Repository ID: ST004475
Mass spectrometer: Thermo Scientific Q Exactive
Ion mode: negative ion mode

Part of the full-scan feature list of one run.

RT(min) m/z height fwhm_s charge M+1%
15.54 130.051 8.0e4 10 - -
15.54 72.993 5.8e4 5 - -
15.54 115.004 5.6e4 23 - -
15.54 118.051 4.5e4 14 - -
15.54 127.015 4.3e4 5 - -
15.55 98.972 8.8e4 6 - -
15.55 298.931 5.6e4 21 - -
15.55 177.040 5.1e4 22 - -
15.55 189.040 4.2e4 24 - -
15.56 96.976 1.8e5 13 - -
15.56 143.915 9.7e4 7 - -
15.56 114.934 8.5e4 5 - -
15.56 173.009 7.0e4 41 - -
15.56 179.056 5.5e4 23 - -
15.56 254.958 4.8e4 7 - -
15.57 194.030 3.2e5 18 1 10
15.57 158.939 2.2e5 22 - -
15.57 99.926 1.9e5 7 - -
15.57 117.929 1.6e5 7 - -
15.57 184.098 1.2e5 5 - -
15.57 136.892 1.2e5 5 - -
15.57 102.056 1.0e5 33 - -
15.57 205.035 6.4e4 9 - -
15.57 161.913 3.7e4 6 - -
15.57 175.025 3.5e4 27 - -
15.57 118.927 3.3e4 8 - -
15.58 216.928 3.2e5 10 - -
15.58 274.872 2.3e5 5 - -
15.58 197.895 1.8e5 5 1 12
15.58 159.965 1.8e5 17 - -
15.58 314.905 1.4e5 7 - -
15.58 236.903 1.1e5 10 - -
15.58 178.884 9.5e4 5 - -
15.58 336.887 8.6e4 8 - -
15.58 412.882 6.3e4 5 - -
15.58 273.883 6.0e4 6 - -
15.58 198.893 4.3e4 5 - -
15.58 135.895 3.9e4 5 - -
15.58 434.864 3.5e4 8 - -
15.58 275.872 3.5e4 4 - -
15.58 159.939 3.4e4 8 - -
15.58 356.861 3.2e4 9 - -
15.59 292.923 1.1e5 5 - -
15.59 163.025 9.7e4 11 - -
15.59 198.918 8.6e4 8 - -
15.59 174.937 6.1e4 9 - -
15.59 80.963 5.0e4 11 - -
15.59 158.925 4.9e4 8 - -
15.59 219.051 3.1e4 22 - -
15.59 118.999 3.0e4 8 - -
15.60 242.080 6.3e4 6 - -
15.60 190.936 6.1e4 5 - -
15.60 191.105 5.6e4 8 - -
15.60 334.879 4.4e4 6 - -
15.60 272.924 3.6e4 7 - -
15.60 182.009 3.5e4 20 - -
15.60 115.921 3.5e4 85 - -
15.60 120.987 3.4e4 74 - -
15.60 140.977 3.3e4 10 - -
15.62 314.880 1.1e5 7 - -
15.62 78.936 8.5e4 13 - -
15.62 168.043 3.7e4 7 - -
15.62 276.895 3.1e4 33 - -
15.64 141.071 1.1e5 7 - -
15.65 156.998 1.8e5 16 - -
15.65 131.091 5.3e4 18 - -
15.65 280.909 5.1e4 24 - -
15.65 301.217 5.1e4 34 - -
15.67 118.051 3.6e4 4 - -
15.71 358.887 3.9e4 25 - -
15.71 78.937 3.7e4 4 - -
15.71 190.936 3.4e4 14 - -
15.72 380.869 3.3e4 46 - -
15.73 141.070 9.9e4 7 - -
15.73 199.947 3.0e4 100 - -
15.77 200.943 1.1e5 138 - -
15.77 278.920 7.4e4 94 - -
15.77 346.260 6.6e4 6 - -
15.77 338.887 3.8e4 98 - -
15.77 118.051 3.1e4 5 - -
15.80 198.983 5.5e4 64 - -
15.80 95.011 4.3e4 12 - -
15.80 94.951 4.3e4 14 - -
15.85 97.000 1.1e5 16 - -
15.86 76.970 2.3e5 17 - -
15.87 140.964 1.0e5 12 - -
15.88 176.944 6.3e4 37 - -
15.89 175.946 9.9e4 100 - -
15.89 135.045 8.9e4 24 - -
15.89 213.964 7.8e4 144 - -
15.90 156.936 3.2e4 43 - -
15.91 194.819 3.2e4 9 - -
15.95 94.951 6.4e4 7 - -
15.95 356.898 4.2e4 97 - -
15.96 372.971 6.4e4 94 - -
15.96 152.986 3.9e4 112 - -
16.00 154.940 8.1e4 14 - -
16.00 288.950 6.2e4 130 - -
16.00 194.818 4.5e4 30 - -
16.02 77.015 4.2e4 5 - -
16.06 120.035 3.5e5 2 - -
16.06 155.063 9.4e4 7 - -
16.06 105.017 5.1e4 27 - -
16.06 197.093 3.1e4 17 - -
16.07 293.997 1.2e5 67 - -
16.07 236.988 4.0e4 94 - -
16.07 98.956 3.8e4 102 - -
16.09 96.939 9.4e4 13 - -
16.13 135.045 1.6e5 9 - -
16.13 132.057 9.4e4 2 - -
16.13 185.072 8.7e4 3 - -
16.13 153.103 7.9e4 4 - -
16.13 111.056 7.7e4 2 - -
16.13 138.067 7.4e4 2 - -
16.13 137.072 6.8e4 3 - -
16.13 346.260 6.7e4 8 - -
16.13 99.047 6.6e4 7 - -
16.13 165.078 6.5e4 3 - -
16.13 112.051 4.9e4 2 - -
16.13 194.819 3.7e4 10 - -
16.13 150.067 3.6e4 7 - -
16.13 155.082 3.3e4 13 - -
16.17 154.940 9.3e4 16 - -
16.18 130.061 2.1e5 4 - -
16.18 117.056 1.8e5 3 - -
16.18 116.035 1.0e5 4 - -
16.18 297.243 6.3e4 4 - -
16.18 100.004 5.6e4 4 - -
16.18 271.228 5.0e4 4 - -
16.18 158.082 4.5e4 5 - -
16.18 77.015 4.4e4 2 - -
16.18 196.073 4.1e4 4 - -
16.18 94.972 4.1e4 5 - -
16.19 120.035 3.4e5 3 - -
16.19 124.052 1.9e5 4 - -
16.19 92.034 8.6e4 3 - -
16.19 118.051 4.8e4 3 - -
16.19 125.055 3.8e4 5 - -
16.19 78.937 3.2e4 24 - -
16.21 155.064 7.5e4 14 - -
16.21 137.987 3.4e4 133 - -
16.21 120.987 3.2e4 27 - -
16.24 260.910 3.9e4 60 - -
16.30 141.070 1.1e5 17 - -
16.31 121.072 3.8e4 55 - -
16.34 95.010 6.9e4 25 - -
16.54 157.006 1.0e5 66 - -
16.54 140.963 1.0e5 4 - -
16.54 154.940 8.8e4 13 - -
16.55 96.939 8.0e4 7 - -
16.55 194.819 5.3e4 15 - -
16.58 196.910 7.9e4 123 - -
16.59 177.903 3.6e4 98 - -
16.60 135.045 9.4e4 27 - -
16.61 192.911 2.8e5 121 - -
16.61 141.071 9.9e4 5 - -
16.61 155.064 7.9e4 10 - -
16.61 95.011 6.8e4 10 - -
16.61 194.994 4.9e4 4 - -
16.64 120.035 3.2e5 2 - -
16.64 98.025 2.1e5 2 - -
16.64 124.052 2.1e5 3 - -
16.64 117.056 2.0e5 3 - -
16.64 130.060 2.0e5 2 - -
16.64 92.034 1.4e5 2 - -
16.64 116.035 1.1e5 2 - -
16.64 269.212 8.7e4 3 - -
16.64 130.051 7.5e4 2 - -
16.64 118.051 7.3e4 4 - -
16.64 145.087 6.8e4 8 - -
16.64 100.004 6.5e4 3 - -
16.64 77.015 6.1e4 2 - -
16.64 144.067 5.8e4 2 - -
16.64 158.082 5.1e4 2 - -
16.64 125.055 5.0e4 4 - -
16.64 173.118 4.5e4 6 - -
16.64 197.012 3.3e4 12 - -
16.64 155.082 3.3e4 25 - -
16.64 127.997 3.0e4 10 - -
16.65 154.940 9.9e4 5 - -
16.65 96.939 8.1e4 5 - -
16.65 299.201 5.0e4 7 - -
16.65 271.228 4.1e4 7 - -
16.68 173.957 1.5e5 56 - -
16.68 127.948 5.4e4 141 - -
16.68 274.880 3.6e4 27 - -
16.69 194.992 5.2e4 10 - -
16.70 97.000 7.8e4 7 - -
16.77 130.061 1.6e5 5 - -
16.77 135.045 1.0e5 29 - -
16.77 185.072 6.7e4 3 - -
16.77 97.001 5.4e4 8 - -
16.77 111.056 5.4e4 2 - -
16.77 132.057 5.2e4 2 - -
16.77 137.072 4.1e4 4 - -
16.77 112.051 3.3e4 15 - -
16.81 140.963 1.0e5 18 - -
16.82 94.951 8.1e4 8 - -
16.85 92.034 9.0e4 5 - -
16.85 77.015 5.5e4 3 - -
16.93 138.971 9.3e4 144 - -
16.93 95.010 7.9e4 19 - -
16.95 235.913 3.1e4 95 - -
16.99 97.000 6.5e4 5 - -
16.99 194.994 3.6e4 4 - -
17.00 262.953 4.1e4 60 - -
17.01 141.071 9.2e4 7 - -
17.01 154.940 9.0e4 7 - -
17.01 155.064 7.8e4 7 - -
17.02 140.964 1.0e5 7 - -
17.02 94.951 8.1e4 10 - -
17.03 270.935 3.8e4 68 - -
17.09 141.070 1.1e5 23 - -
17.09 121.072 3.4e4 20 - -
17.10 155.063 9.8e4 15 - -
17.12 124.052 1.8e5 5 - -
17.14 140.963 1.0e5 5 - -
17.14 94.951 8.9e4 5 - -
17.16 154.940 9.4e4 8 - -
17.18 173.957 2.2e5 25 - -
17.19 76.970 3.0e5 38 - -
17.19 234.914 2.9e5 135 - -
17.19 196.903 1.3e5 122 - -
17.19 273.883 8.9e4 97 - -
17.20 94.951 8.2e4 2 - -
17.20 95.010 7.7e4 6 - -
17.21 140.964 9.9e4 4 - -
17.22 120.035 2.4e5 2 - -
17.22 124.052 1.5e5 2 - -
17.22 116.035 1.0e5 3 - -
17.22 130.051 6.5e4 2 - -
17.22 90.028 5.9e4 2 - -
17.22 144.067 4.4e4 2 - -
17.22 118.051 4.3e4 2 - -
17.22 188.905 3.6e4 87 - -
17.24 141.070 1.0e5 5 - -
17.24 155.064 9.9e4 6 - -
17.24 97.000 6.8e4 8 - -
17.24 194.993 4.8e4 7 - -
17.25 135.045 9.0e4 9 - -
17.25 330.902 8.0e4 93 - -
17.26 247.990 4.3e4 69 - -
17.27 92.034 1.1e5 2 - -
17.29 194.819 4.9e4 7 - -
17.30 269.212 1.3e5 2 - -
17.30 140.963 1.0e5 7 - -
17.30 271.228 8.3e4 4 - -
17.30 96.939 6.9e4 7 - -
17.30 158.082 4.5e4 5 - -
17.30 191.113 3.2e4 10 - -
17.33 135.045 1.3e5 11 - -
17.33 121.072 5.0e4 12 - -
17.34 141.071 1.1e5 14 - -
17.34 95.010 8.2e4 4 - -
17.34 97.000 6.6e4 4 - -
17.34 194.993 4.4e4 5 - -
17.35 140.964 9.5e4 5 - -
17.35 154.940 8.4e4 5 - -
17.35 96.939 6.0e4 5 - -
17.35 194.819 3.8e4 5 - -
17.36 271.228 8.3e4 2 - -
17.36 297.243 8.1e4 3 - -
17.36 125.055 5.6e4 3 - -
17.37 120.987 3.9e4 4 - -
17.40 76.970 3.1e5 3 - -
17.41 95.010 8.6e4 6 - -
17.43 97.000 6.8e4 9 - -
17.51 120.035 1.8e5 3 - -
17.52 94.030 3.4e5 2 - -
17.52 123.056 3.0e5 2 - -
17.52 130.061 2.1e5 2 - -
17.52 135.045 2.0e5 4 - -
17.52 108.046 1.7e5 2 - -
17.52 185.072 1.4e5 4 - -
17.52 125.036 1.1e5 2 - -
17.52 97.041 1.1e5 2 - -
17.52 132.057 1.0e5 2 - -
17.52 137.072 9.6e4 4 - -
17.52 391.021 8.6e4 3 - -
17.52 99.047 7.7e4 2 - -
17.52 111.056 7.2e4 3 - -
17.52 138.067 6.1e4 2 - -
17.52 125.072 6.0e4 2 - -
17.52 137.061 5.3e4 4 - -
17.52 151.061 5.2e4 75 - -
17.52 148.063 5.2e4 3 - -
17.52 112.051 4.8e4 7 - -
17.52 153.067 4.4e4 2 - -
17.52 105.046 4.4e4 4 - -
17.52 147.067 4.3e4 4 - -
17.52 155.083 3.7e4 3 - -
17.54 141.071 7.7e4 7 - -
17.54 155.064 6.9e4 7 - -
17.54 95.011 6.7e4 6 - -
17.54 97.001 4.9e4 7 - -
17.55 135.045 8.0e4 2 - -
17.57 130.061 2.3e5 2 - -
17.57 92.034 8.5e4 2 - -
17.57 124.040 5.7e4 7 - -
17.57 165.067 5.4e4 2 - -
17.57 224.165 5.2e4 5 - -
17.57 346.260 5.1e4 14 - -
17.57 118.051 4.7e4 8 - -
17.57 191.113 4.6e4 8 - -
17.57 165.078 4.3e4 6 - -
17.57 196.073 3.2e4 49 - -
17.59 300.870 3.2e4 112 - -
17.61 95.976 2.0e5 139 - -
17.61 314.931 7.3e4 50 - -
17.61 348.912 5.5e4 83 - -
17.61 194.992 5.0e4 17 - -
17.61 140.964 3.4e4 2 - -
17.62 237.950 1.6e5 78 - -
17.62 278.000 1.4e5 86 - -
17.62 312.891 7.1e4 84 - -
17.63 253.924 4.5e4 135 - -
17.63 315.927 4.3e4 55 - -
17.65 76.970 3.4e5 15 - -
17.66 236.953 3.3e5 93 - -
17.67 208.934 2.9e5 70 - -
17.67 210.932 1.1e5 75 - -
17.68 124.052 2.3e5 2 - -
17.68 269.212 1.4e5 2 - -
17.68 271.228 9.5e4 2 - -
17.68 154.941 8.6e4 3 - -
17.68 297.243 8.0e4 2 - -
17.68 159.103 6.9e4 2 - -
17.68 125.055 6.1e4 5 - -
17.68 96.939 5.5e4 6 - -
17.68 158.082 5.2e4 4 - -
17.68 144.067 4.9e4 2 - -
17.68 173.118 4.8e4 4 - -
17.68 187.134 3.2e4 5 - -
17.69 141.071 7.9e4 13 - -
17.69 237.958 5.2e4 70 - -
17.69 194.819 4.2e4 9 - -
17.71 155.063 9.8e4 5 - -
17.72 196.904 8.1e4 119 - -
17.73 238.870 3.2e4 28 - -
17.76 76.970 3.4e5 5 - -
17.78 166.984 1.6e5 157 - -
17.78 194.994 3.5e4 9 - -
17.79 232.925 1.2e5 87 - -
17.79 155.947 1.1e5 97 1 13
17.79 240.871 3.6e4 30 - -
17.80 173.957 2.8e5 56 1 14
17.80 174.955 1.9e5 97 - -
17.80 357.938 3.3e4 46 - -
17.81 154.941 9.5e4 6 - -
17.82 94.951 1.1e5 6 - -
17.84 337.898 6.7e4 25 - -
17.84 200.023 3.3e4 91 - -
17.86 136.991 2.4e5 196 - -
17.89 459.327 2.1e5 8 1 36
17.89 95.010 1.2e5 8 - -
17.90 336.898 2.7e5 28 - -
17.90 157.006 1.3e5 75 - -
17.90 155.064 1.1e5 12 - -
17.90 519.348 7.4e4 7 1 52
17.90 335.902 6.7e4 29 - -
17.90 522.322 6.6e4 7 1 40
17.90 300.968 6.6e4 25 - -
17.90 227.005 4.5e4 139 - -
17.90 338.895 4.0e4 20 - -
17.91 94.951 9.6e4 12 - -
17.93 154.940 1.1e5 6 - -
17.94 130.957 5.7e4 38 - -
17.94 379.909 4.8e4 84 - -
17.94 157.976 4.5e4 134 - -
17.95 196.994 1.9e5 63 - -
17.96 156.944 7.0e4 39 - -
17.98 96.985 7.0e4 43 - -
17.99 233.979 4.3e4 82 - -
18.00 276.931 1.7e5 115 - -
18.04 154.940 1.0e5 12 - -
18.04 155.064 9.7e4 8 - -
18.04 140.964 7.6e4 32 - -
18.04 165.041 3.2e4 3 - -
18.07 157.006 1.2e5 11 - -
18.08 155.063 1.1e5 6 - -
18.08 141.071 6.6e4 7 - -
18.10 430.390 2.0e5 14 1 30
18.10 402.359 8.8e4 14 1 24
18.10 380.905 7.6e4 78 - -
18.10 277.931 3.1e4 95 - -
18.15 140.964 6.2e4 7 - -
18.21 154.940 8.8e4 6 - -
18.24 155.064 8.2e4 4 - -
18.24 141.071 5.9e4 8 - -
18.24 83.049 3.0e4 13 - -
18.31 196.011 5.8e4 105 - -
18.37 155.063 7.8e4 16 - -
18.42 95.011 6.6e4 4 - -
18.45 155.064 6.1e4 4 - -
18.45 141.071 4.3e4 4 - -
18.47 83.001 3.4e4 5 - -
18.48 275.935 4.4e4 110 - -
18.53 302.928 9.0e4 99 - -
18.55 165.041 3.9e4 33 - -
18.59 154.940 7.4e4 20 - -
